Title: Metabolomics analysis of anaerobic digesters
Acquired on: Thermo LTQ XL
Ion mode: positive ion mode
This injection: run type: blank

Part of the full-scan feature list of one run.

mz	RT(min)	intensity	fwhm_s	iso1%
110.860	5.31	4.9e3	25	-
452.395	5.33	6.3e3	15	-
289.113	5.34	1.0e4	8	-
284.222	5.34	8.2e3	6	-
391.284	5.34	6.1e3	15	-
172.152	5.34	5.6e3	23	-
397.295	5.34	5.6e3	27	-
268.098	5.36	1.8e4	16	-
356.352	5.36	1.5e4	61	-
424.363	5.36	6.4e3	32	-
455.960	5.36	5.3e3	5	-
288.117	5.37	1.2e4	31	-
286.129	5.39	6.7e3	12	-
198.923	5.39	6.6e3	15	-
60.044	5.41	2.9e5	4	-
419.276	5.41	8.1e3	64	-
570.456	5.41	4.8e3	6	-
67.029	5.42	5.2e3	19	-
102.034	5.42	4.9e3	10	-
95.060	5.42	4.6e3	7	-
243.287	5.44	8.1e3	38	-
101.071	5.45	3.4e5	4	-
325.073	5.45	3.2e4	30	-
165.109	5.45	2.5e4	31	-
83.060	5.45	1.4e4	13	-
634.452	5.45	5.1e3	17	-
357.356	5.45	4.8e3	9	-
158.012	5.45	4.4e3	12	-
60.044	5.47	3.0e5	6	-
117.113	5.47	1.7e4	36	-
199.039	5.47	7.1e3	7	-
309.097	5.47	6.4e3	9	-
466.622	5.47	4.7e3	17	-
359.371	5.48	6.2e3	17	-
56.049	5.48	6.1e3	17	-
114.893	5.50	2.0e4	17	-
105.042	5.50	1.5e4	25	-
114.091	5.51	1.3e4	15	-
123.940	5.53	1.1e4	44	-
350.326	5.53	6.5e3	29	-
